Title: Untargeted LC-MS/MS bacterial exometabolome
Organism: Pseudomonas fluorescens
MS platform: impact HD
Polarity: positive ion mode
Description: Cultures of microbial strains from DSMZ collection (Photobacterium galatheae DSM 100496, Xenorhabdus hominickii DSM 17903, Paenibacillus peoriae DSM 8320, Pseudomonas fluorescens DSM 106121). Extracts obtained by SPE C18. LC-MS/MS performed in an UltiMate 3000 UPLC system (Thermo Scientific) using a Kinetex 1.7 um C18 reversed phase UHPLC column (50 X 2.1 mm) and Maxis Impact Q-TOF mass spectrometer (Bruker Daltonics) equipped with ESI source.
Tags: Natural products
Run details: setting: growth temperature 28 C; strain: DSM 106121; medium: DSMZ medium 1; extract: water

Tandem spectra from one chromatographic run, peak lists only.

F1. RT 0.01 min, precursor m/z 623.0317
- 289.9258   5
- 291.9211   3
- 331.9398   7
- 351.9470   6
- 393.9609   15
- 395.9576   4
- 413.9666   10
- 415.9643   10
- 455.9803   14
- 475.9869   16
- 477.9832   31
- 478.9884   3
- 540.0027   75
- 541.0065   8
- 558.0140   26
- 559.0144   4
- 623.0319   100

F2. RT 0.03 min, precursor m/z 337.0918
- 101.9076   26
- 116.9458   18
- 119.9216   13
- 134.9606   23
- 137.9348   8
- 152.9715   13
- 155.9493   13
- 176.9607   12
- 179.9344   14
- 194.9706   12
- 197.9493   53
- 198.9644   10
- 212.9899   7
- 215.9594   100
- 257.9578   8
- 274.9541   15
- 292.9686   37
- 337.0903   36

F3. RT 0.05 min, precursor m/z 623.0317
- 269.9178   4
- 289.9253   4
- 291.9207   4
- 331.9387   9
- 351.9471   5
- 353.9436   4
- 393.9602   18
- 413.9680   13
- 415.9640   12
- 455.9810   14
- 457.9777   4
- 475.9884   16
- 477.9835   32
- 540.0029   77
- 541.0053   10
- 558.0135   28
- 559.0192   4
- 623.0324   100

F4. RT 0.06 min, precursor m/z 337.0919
- 98.9324   13
- 101.9063   25
- 116.9455   19
- 119.9233   15
- 137.9350   16
- 152.9744   15
- 155.9502   15
- 179.9365   25
- 180.9403   9
- 194.9738   12
- 196.9675   9
- 197.9482   56
- 214.9852   8
- 215.9601   100
- 233.0477   9
- 274.9594   9
- 292.9684   41
- 337.0881   19

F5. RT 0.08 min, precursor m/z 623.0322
- 287.9301   4
- 289.9277   4
- 331.9408   5
- 351.9471   5
- 393.9608   12
- 413.9673   11
- 415.9629   8
- 455.9803   12
- 457.9758   4
- 475.9872   17
- 477.9840   29
- 540.0036   72
- 541.0059   10
- 558.0150   27
- 559.0132   4
- 623.0320   100

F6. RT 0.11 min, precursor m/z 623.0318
- 289.9255   5
- 331.9385   6
- 351.9481   5
- 353.9434   4
- 393.9599   15
- 413.9678   11
- 415.9651   10
- 455.9801   13
- 457.9751   4
- 475.9882   16
- 477.9842   30
- 540.0029   77
- 541.0035   9
- 558.0129   27
- 623.0315   100

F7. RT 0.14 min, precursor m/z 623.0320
- 289.9263   4
- 331.9407   6
- 351.9469   5
- 393.9608   13
- 413.9674   9
- 415.9638   10
- 455.9796   11
- 457.9785   3
- 475.9882   14
- 477.9831   25
- 540.0032   70
- 541.0057   8
- 558.0146   25
- 623.0324   100

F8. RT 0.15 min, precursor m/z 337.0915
- 98.9322   27
- 101.9067   28
- 116.9443   22
- 119.9204   10
- 134.9620   16
- 152.9705   14
- 155.9492   20
- 179.9336   18
- 194.9746   12
- 197.9471   63
- 215.9600   100
- 217.9593   16
- 252.9546   8
- 256.9473   13
- 274.9563   15
- 292.9711   48
- 293.9695   18
- 337.0909   14

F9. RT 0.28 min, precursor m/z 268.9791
- 98.0202   3
- 104.9498   100
- 110.0289   23
- 118.0497   3
- 120.9281   3
- 140.0311   11
- 141.0373   4
- 152.0334   3
- 153.0311   11
- 156.0127   4
- 156.0436   5
- 164.8976   3
- 176.0558   3
- 186.9656   8
- 195.0498   4
- 196.0543   3
- 211.0833   3
- 221.0784   3

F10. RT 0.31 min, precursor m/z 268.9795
- 95.0157   7
- 104.9482   13
- 110.0299   100
- 111.0308   7
- 112.0450   6
- 118.0461   9
- 150.0241   11
- 152.0366   6
- 153.0313   20
- 154.0513   6
- 156.0441   35
- 157.0468   7
- 165.0709   7
- 176.0526   12
- 193.9981   7
- 195.0500   18
- 211.0845   26
- 213.0613   10

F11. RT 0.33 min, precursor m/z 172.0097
- 70.0123   4
- 79.0044   3
- 80.0017   2
- 81.0070   2
- 84.0320   2
- 96.0226   1
- 106.0228   8
- 116.0302   2
- 122.0233   2
- 123.0305   2
- 124.0371   12
- 125.0396   2
- 132.0065   2
- 134.0235   100
- 135.0267   14
- 137.0100   3
- 152.0371   15
- 153.0384   3

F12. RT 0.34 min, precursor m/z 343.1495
- 70.0140   50
- 86.0132   9
- 112.0095   35
- 112.0461   7
- 118.0459   8
- 127.0486   100
- 128.0512   7
- 130.0127   17
- 147.0423   32
- 155.0489   36
- 181.0693   12
- 189.0595   45
- 193.9948   9
- 209.0668   11
- 227.0803   10
- 244.1085   47
- 245.0958   7
- 286.1289   12

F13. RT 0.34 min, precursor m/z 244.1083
- 70.0139   100
- 71.0177   7
- 83.9975   24
- 84.0334   15
- 86.0133   10
- 110.0298   6
- 116.0303   24
- 127.0482   43
- 139.0503   8
- 141.0299   14
- 155.0478   25
- 157.0650   8
- 167.0502   7
- 185.0628   22
- 187.0798   42
- 197.0662   16
- 225.1006   12
- 227.0796   8

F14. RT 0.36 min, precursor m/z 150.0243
- 60.9578   60
- 70.0139   7
- 71.9521   9
- 73.9738   23
- 79.0040   9
- 80.0024   18
- 84.0345   8
- 84.9825   8
- 86.9802   31
- 102.0119   16
- 104.0106   15
- 104.9572   8
- 106.0217   17
- 109.9937   41
- 124.0368   11
- 132.9942   21
- 134.0230   100
- 135.9801   7

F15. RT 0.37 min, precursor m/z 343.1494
- 70.0140   59
- 98.0164   9
- 115.0463   7
- 126.0168   8
- 127.0488   71
- 130.0121   27
- 147.0421   69
- 155.0484   25
- 181.0691   13
- 189.0588   24
- 195.0497   15
- 209.0667   13
- 212.0779   6
- 227.0796   15
- 244.1083   100
- 245.0967   14
- 286.1315   8
- 341.1683   14

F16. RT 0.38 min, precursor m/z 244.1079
- 70.0139   100
- 83.9972   51
- 84.0336   10
- 86.0133   36
- 86.0497   19
- 102.0120   9
- 110.0295   7
- 112.0093   7
- 116.0303   49
- 127.0489   41
- 141.0307   21
- 155.0480   12
- 181.0681   9
- 187.0794   49
- 197.0653   51
- 198.0697   7
- 225.0640   7
- 227.0800   9

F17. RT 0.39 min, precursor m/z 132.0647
- 69.0183   12
- 70.0154   3
- 71.9525   2
- 73.0152   3
- 86.0496   100
- 87.0528   16

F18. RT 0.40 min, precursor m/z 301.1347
- 70.0139   46
- 83.9956   5
- 84.0330   7
- 86.0131   28
- 86.0493   7
- 110.0281   4
- 127.0487   100
- 128.0333   5
- 128.0513   5
- 129.0639   16
- 141.0667   18
- 147.0414   4
- 155.0486   57
- 156.0496   4
- 169.0668   11
- 189.0594   67
- 190.0619   4
- 244.1082   14

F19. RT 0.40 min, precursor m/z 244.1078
- 70.0141   95
- 83.9970   100
- 84.0337   17
- 86.0130   61
- 86.0497   40
- 102.0120   14
- 116.0302   80
- 127.0477   43
- 129.0653   18
- 132.0280   16
- 136.0253   10
- 141.0302   32
- 181.0701   11
- 187.0795   35
- 197.0656   98
- 198.0688   14
- 225.0651   17
- 227.0783   17

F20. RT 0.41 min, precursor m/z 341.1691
- 70.0138   42
- 98.0159   8
- 110.0302   7
- 125.0324   9
- 127.0489   24
- 130.0124   25
- 132.0647   7
- 147.0426   61
- 153.0325   5
- 155.0485   8
- 189.0590   8
- 195.0493   29
- 209.0664   6
- 212.0778   8
- 227.0798   14
- 244.1080   100
- 245.0931   26
- 341.1687   13

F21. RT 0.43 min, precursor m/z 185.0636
- 67.9981   34
- 70.0147   28
- 71.9941   14
- 84.0336   45
- 86.0131   100
- 87.0165   12
- 94.0200   23
- 98.0153   12
- 111.0501   26
- 114.0146   40
- 122.0208   8
- 130.0505   14
- 137.0366   8
- 138.0205   8
- 139.0507   28
- 157.0660   25
- 170.0392   7
- 185.0633   79

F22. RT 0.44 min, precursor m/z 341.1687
- 70.0138   50
- 98.0165   13
- 110.0298   8
- 125.0323   8
- 126.0167   7
- 127.0492   23
- 130.0126   31
- 132.0652   8
- 147.0424   68
- 153.0328   7
- 155.0491   17
- 185.0640   14
- 195.0492   29
- 212.0776   7
- 227.0801   16
- 244.1083   100
- 245.0927   57
- 341.1694   14

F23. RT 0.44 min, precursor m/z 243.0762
- 70.0141   13
- 83.9969   32
- 84.0335   10
- 86.0131   58
- 86.0489   6
- 110.0306   7
- 116.0301   14
- 127.0485   5
- 129.0648   8
- 130.0492   4
- 132.0283   14
- 141.0311   37
- 142.0344   4
- 169.0675   4
- 197.0649   100
- 198.0688   11
- 225.0641   15
- 243.0776   4

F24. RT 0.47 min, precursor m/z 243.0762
- 70.0144   7
- 83.9972   31
- 84.0335   12
- 86.0133   48
- 86.0486   6
- 110.0300   7
- 114.0132   4
- 116.0312   6
- 129.0642   5
- 132.0284   13
- 141.0309   33
- 142.0336   4
- 164.0247   4
- 169.0660   4
- 197.0654   100
- 198.0688   10
- 225.0638   20
- 243.0751   8

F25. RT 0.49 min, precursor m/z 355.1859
- 70.0141   28
- 83.9974   14
- 84.0336   21
- 110.0302   7
- 127.0486   12
- 129.0650   21
- 130.0491   28
- 136.0393   33
- 143.0463   8
- 147.0785   23
- 155.0487   12
- 181.0683   100
- 182.0720   11
- 183.0833   16
- 187.0798   27
- 209.0672   31
- 244.1447   18
- 355.1863   83

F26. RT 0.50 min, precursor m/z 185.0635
- 67.9983   18
- 70.0143   55
- 84.0330   100
- 86.0127   17
- 94.0185   12
- 98.0163   17
- 111.0512   10
- 114.0143   19
- 118.9792   10
- 125.0349   11
- 130.0300   15
- 130.0485   35
- 136.9926   12
- 137.0379   11
- 139.0509   28
- 147.0785   19
- 148.0048   29
- 185.0632   42

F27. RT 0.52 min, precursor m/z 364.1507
- 70.0138   24
- 83.9969   13
- 110.0298   58
- 111.0332   3
- 129.0648   4
- 152.0236   7
- 156.0439   100
- 157.0473   7
- 181.0684   85
- 182.0720   8
- 187.0809   4
- 191.0542   9
- 207.0751   4
- 209.0665   19
- 235.0968   7
- 253.1098   7
- 346.1383   3
- 364.1505   29

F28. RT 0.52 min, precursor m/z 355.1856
- 70.0140   29
- 83.9970   16
- 84.0332   21
- 127.0489   11
- 129.0648   21
- 130.0490   28
- 136.0395   46
- 143.0461   7
- 147.0787   28
- 155.0491   11
- 181.0683   100
- 182.0720   10
- 183.0840   17
- 187.0795   18
- 193.0703   6
- 209.0667   32
- 244.1445   16
- 355.1862   78

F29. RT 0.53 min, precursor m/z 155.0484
- 63.9461   4
- 70.0143   62
- 70.9060   4
- 71.0182   3
- 72.8862   7
- 78.9727   17
- 82.0173   46
- 83.0244   6
- 84.9919   13
- 90.9023   9
- 98.0150   7
- 99.0477   8
- 108.9149   3
- 110.0198   3
- 127.0487   36
- 150.9357   5
- 153.0333   3
- 155.0486   100

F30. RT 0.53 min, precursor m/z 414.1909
- 70.0138   35
- 86.0135   26
- 127.0485   100
- 129.0652   20
- 136.0395   17
- 141.0664   33
- 143.0468   38
- 155.0486   95
- 169.0670   30
- 171.0460   75
- 187.0803   18
- 226.0952   21
- 244.1081   87
- 260.1055   22
- 268.1106   18
- 301.1350   23
- 339.1521   15
- 414.1938   32

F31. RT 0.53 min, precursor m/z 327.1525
- 70.0139   55
- 83.9968   9
- 84.0338   11
- 110.0301   24
- 127.0486   100
- 129.0644   10
- 133.0236   10
- 136.0383   16
- 155.0485   47
- 156.0454   8
- 169.1010   7
- 173.0622   32
- 188.9799   7
- 206.9932   10
- 213.0628   19
- 230.0912   54
- 270.1257   8
- 287.0150   6

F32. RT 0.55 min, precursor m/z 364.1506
- 70.0143   21
- 83.9972   13
- 102.0123   2
- 110.0301   57
- 111.0327   3
- 129.0650   3
- 152.0231   4
- 156.0440   100
- 157.0470   6
- 181.0684   80
- 182.0710   8
- 183.0837   3
- 191.0544   9
- 195.0492   3
- 209.0670   21
- 235.0969   6
- 253.1088   8
- 364.1508   29

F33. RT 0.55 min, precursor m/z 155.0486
- 70.0136   51
- 70.9073   5
- 72.8870   11
- 78.9724   14
- 82.0177   27
- 84.9925   11
- 90.9019   8
- 98.0169   7
- 99.0482   5
- 110.0207   4
- 114.0008   4
- 125.0327   4
- 127.0487   37
- 128.0515   5
- 132.9217   4
- 150.9335   8
- 153.0338   4
- 155.0488   100

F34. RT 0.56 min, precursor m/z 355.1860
- 70.0142   28
- 83.9968   18
- 84.0336   30
- 127.0481   13
- 129.0646   33
- 130.0488   36
- 136.0394   88
- 137.0426   8
- 147.0788   37
- 155.0489   11
- 181.0682   100
- 182.0708   9
- 183.0843   37
- 187.0797   13
- 193.0705   21
- 209.0667   31
- 244.1454   16
- 355.1864   79

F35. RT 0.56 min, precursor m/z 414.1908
- 70.0139   39
- 86.0132   19
- 110.0299   20
- 127.0491   100
- 129.0647   21
- 136.0393   19
- 141.0668   32
- 143.0463   39
- 155.0488   95
- 169.0672   31
- 171.0462   68
- 187.0799   19
- 226.0954   24
- 244.1080   76
- 260.1057   21
- 268.1111   14
- 301.1358   28
- 414.1928   26

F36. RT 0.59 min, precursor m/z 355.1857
- 70.0142   26
- 83.9968   22
- 84.0335   33
- 110.0295   15
- 127.0491   12
- 129.0648   37
- 130.0492   49
- 136.0395   100
- 137.0432   10
- 147.0789   38
- 155.0482   10
- 155.0850   8
- 181.0685   64
- 183.0840   54
- 193.0704   17
- 209.0677   26
- 244.1443   12
- 355.1855   44

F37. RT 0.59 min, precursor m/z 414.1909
- 70.0140   44
- 84.0343   17
- 86.0136   26
- 110.0295   20
- 127.0484   100
- 129.0642   31
- 136.0397   35
- 141.0668   22
- 143.0452   50
- 155.0489   82
- 169.0663   24
- 171.0458   63
- 181.0693   17
- 187.0800   24
- 209.0663   19
- 244.1083   64
- 268.1107   17
- 414.1914   25

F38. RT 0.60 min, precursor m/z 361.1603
- 70.0140   26
- 72.0304   10
- 83.9972   15
- 86.0499   20
- 110.0297   70
- 127.0486   29
- 129.0650   19
- 133.0237   11
- 145.0262   15
- 155.0485   30
- 156.0443   100
- 159.0444   15
- 173.0264   12
- 181.0677   89
- 191.0547   10
- 201.0972   26
- 209.0677   22
- 253.1094   10

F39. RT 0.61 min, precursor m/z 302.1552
- 67.9980   2
- 70.0143   1
- 84.0334   2
- 86.0131   42
- 86.0496   10
- 87.0167   2
- 110.0297   1
- 114.0140   2
- 129.0653   1
- 143.0471   1
- 143.0830   2
- 171.0473   1
- 189.0593   100
- 190.0623   8
- 199.1185   1

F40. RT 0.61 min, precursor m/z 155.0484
- 63.9449   12
- 70.0140   43
- 71.0169   7
- 72.8867   28
- 78.9722   51
- 82.0171   29
- 84.0316   6
- 84.9924   23
- 90.9019   40
- 99.0477   13
- 100.8997   9
- 108.9150   8
- 110.0195   10
- 127.0484   43
- 132.9224   8
- 150.9348   48
- 153.0330   5
- 155.0490   100

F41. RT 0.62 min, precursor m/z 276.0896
- 70.0140   6
- 83.9970   12
- 84.0339   10
- 95.9995   16
- 96.9845   5
- 98.0173   7
- 98.9314   21
- 108.9875   10
- 110.0305   7
- 116.9459   15
- 126.0172   23
- 129.0647   10
- 134.9598   15
- 138.0191   100
- 139.0222   7
- 144.0307   39
- 150.9347   6
- 152.9731   8

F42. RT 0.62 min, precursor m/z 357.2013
- 70.0141   28
- 72.0302   14
- 83.9971   19
- 84.0332   38
- 110.0304   11
- 127.0490   36
- 129.0647   48
- 130.0490   66
- 136.0385   16
- 147.0413   10
- 147.0786   48
- 155.0479   44
- 181.0683   38
- 183.0844   100
- 183.1221   10
- 209.0661   17
- 355.1859   22
- 357.2023   49

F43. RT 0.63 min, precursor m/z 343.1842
- 70.0139   52
- 72.0305   13
- 83.9971   17
- 84.0336   26
- 110.0304   27
- 127.0484   35
- 129.0641   21
- 130.0128   34
- 133.0250   9
- 147.0422   76
- 155.0487   22
- 181.0679   18
- 183.0848   11
- 187.0805   17
- 199.0800   16
- 227.0794   21
- 244.1083   100
- 245.0931   72

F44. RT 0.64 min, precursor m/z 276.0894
- 83.9972   13
- 84.0343   10
- 95.9998   14
- 96.9837   7
- 98.0168   9
- 98.9313   23
- 108.9864   8
- 110.0286   9
- 116.9460   18
- 126.0163   23
- 129.0650   8
- 132.9208   5
- 134.9589   12
- 138.0190   100
- 139.0226   11
- 144.0307   39
- 150.9349   10
- 152.9738   11

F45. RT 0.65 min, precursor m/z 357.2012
- 70.0137   26
- 72.0302   13
- 83.9966   20
- 84.0334   43
- 86.0131   12
- 86.0500   14
- 127.0484   44
- 129.0648   46
- 130.0128   11
- 130.0488   60
- 136.0396   13
- 147.0782   57
- 155.0488   34
- 155.0838   11
- 181.0676   30
- 183.0845   100
- 355.1878   11
- 357.2022   51

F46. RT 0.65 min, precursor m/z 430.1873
- 70.0137   29
- 84.0333   11
- 86.0495   13
- 127.0487   35
- 129.0641   32
- 130.0125   19
- 141.0312   13
- 147.0424   17
- 155.0485   50
- 157.0648   29
- 159.0435   34
- 171.0451   12
- 185.0638   18
- 187.0439   27
- 187.0797   100
- 188.0820   12
- 226.0949   18
- 244.1075   38

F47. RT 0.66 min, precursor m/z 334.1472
- 83.9966   12
- 84.0340   14
- 86.0495   82
- 104.0105   13
- 104.9910   22
- 110.0296   33
- 125.0321   14
- 126.0171   17
- 129.0637   23
- 143.0839   13
- 146.0264   17
- 149.0254   84
- 154.0170   43
- 155.0845   31
- 159.0429   15
- 171.0460   88
- 173.0982   34
- 201.0974   100

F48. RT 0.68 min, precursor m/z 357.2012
- 70.0139   32
- 72.0306   17
- 83.9970   31
- 84.0329   41
- 86.0493   15
- 110.0296   16
- 127.0487   40
- 129.0645   60
- 130.0489   70
- 136.0397   15
- 147.0788   58
- 155.0485   46
- 155.0843   14
- 181.0676   32
- 183.0838   100
- 183.1195   17
- 246.0870   22
- 357.2024   49

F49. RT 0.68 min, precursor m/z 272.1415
- 70.0140   100
- 84.0332   26
- 98.0158   8
- 102.0115   7
- 110.0298   19
- 126.0194   7
- 127.0488   86
- 128.0539   9
- 129.0647   18
- 132.9213   15
- 138.0178   21
- 144.0315   9
- 150.9350   15
- 155.0488   31
- 156.0461   7
- 173.0622   8
- 210.9496   7
- 215.1146   63

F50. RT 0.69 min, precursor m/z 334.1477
- 70.0137   13
- 83.9974   10
- 86.0496   70
- 98.9325   15
- 104.0086   13
- 104.9911   19
- 110.0289   20
- 126.0172   13
- 129.0647   26
- 146.0275   16
- 149.0258   86
- 150.0255   11
- 154.0158   35
- 155.0847   20
- 171.0459   62
- 173.1001   21
- 201.0976   100
- 219.0561   14

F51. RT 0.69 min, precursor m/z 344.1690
- 70.0140   48
- 72.0309   13
- 83.9968   14
- 84.0331   18
- 86.0499   10
- 110.0301   16
- 127.0484   12
- 129.0639   19
- 130.0122   24
- 147.0423   42
- 169.1032   10
- 173.0984   11
- 181.0680   19
- 209.0664   14
- 215.1138   15
- 227.0794   14
- 244.1078   45
- 245.0922   100

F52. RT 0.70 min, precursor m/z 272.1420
- 70.0141   100
- 71.0178   7
- 83.9966   8
- 84.0329   14
- 95.9997   7
- 110.0290   14
- 126.0171   7
- 127.0488   88
- 129.0639   10
- 138.0188   18
- 144.0309   8
- 150.9345   13
- 155.0488   31
- 156.0475   5
- 173.0625   5
- 210.9482   6
- 215.1152   53
- 216.1216   6

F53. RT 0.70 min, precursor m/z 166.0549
- 76.9892   2
- 79.0056   4
- 91.0088   6
- 93.0246   7
- 95.0049   2
- 103.0114   77
- 104.0147   5
- 105.0017   3
- 105.0265   1
- 107.0067   1
- 118.0245   2
- 119.0327   2
- 120.0414   100
- 121.0445   10

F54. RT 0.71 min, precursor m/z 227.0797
- 70.0134   65
- 83.9972   100
- 84.0344   8
- 85.0001   7
- 86.0492   5
- 98.0162   5
- 102.0101   6
- 110.0299   26
- 116.0317   21
- 122.0346   8
- 125.0326   50
- 129.0669   6
- 153.0687   13
- 154.0404   8
- 156.0435   26
- 181.0672   52
- 209.0679   20
- 209.1044   12

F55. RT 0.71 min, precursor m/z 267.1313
- 84.0335   38
- 86.0499   10
- 110.0310   11
- 112.0457   4
- 120.0434   4
- 129.0645   100
- 130.0662   8
- 136.0272   8
- 139.0501   5
- 152.0234   4
- 156.0459   5
- 156.0793   4
- 157.0289   6
- 184.0787   9
- 209.0661   21
- 226.0959   25
- 227.0859   4
- 244.1086   12

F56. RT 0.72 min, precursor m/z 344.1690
- 70.0140   44
- 72.0295   13
- 83.9969   13
- 86.0490   18
- 110.0295   14
- 129.0655   18
- 130.0119   26
- 147.0423   32
- 169.1034   10
- 173.0978   12
- 181.0677   23
- 183.0837   11
- 209.0665   12
- 215.1147   17
- 230.0911   16
- 244.1083   32
- 245.0925   100
- 246.0941   12

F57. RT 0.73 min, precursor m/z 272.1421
- 70.0139   100
- 71.0180   7
- 84.0332   6
- 110.0306   7
- 126.0162   7
- 127.0486   88
- 128.0325   5
- 128.0525   9
- 129.0644   9
- 138.0194   15
- 140.0340   4
- 150.9347   8
- 155.0489   25
- 156.0487   4
- 169.1040   6
- 173.0612   6
- 215.1149   65
- 216.1175   6

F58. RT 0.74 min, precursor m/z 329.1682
- 70.0141   31
- 84.0336   7
- 110.0303   9
- 120.0410   32
- 127.0486   100
- 129.0649   7
- 132.0441   36
- 149.0266   13
- 155.0485   66
- 156.0475   8
- 161.0363   11
- 166.0555   9
- 169.1036   15
- 246.0916   8
- 264.1043   40
- 265.1067   7
- 292.1022   19
- 310.1136   11

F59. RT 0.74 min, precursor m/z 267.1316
- 83.9973   5
- 84.0329   29
- 86.0492   12
- 110.0296   7
- 127.0475   3
- 129.0644   100
- 130.0127   5
- 130.0677   12
- 136.0294   4
- 156.0453   6
- 157.0282   5
- 175.0906   5
- 184.0774   6
- 209.0684   17
- 224.1522   4
- 226.0965   15
- 227.0796   4
- 244.1082   10

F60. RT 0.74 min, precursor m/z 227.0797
- 70.0136   70
- 83.9966   100
- 84.0323   16
- 93.0014   6
- 95.0160   6
- 98.0167   6
- 102.0127   6
- 110.0290   27
- 111.0311   8
- 115.0099   5
- 116.0302   27
- 125.0323   43
- 153.0680   11
- 156.0427   12
- 175.9934   9
- 181.0688   57
- 182.0706   8
- 209.0658   7
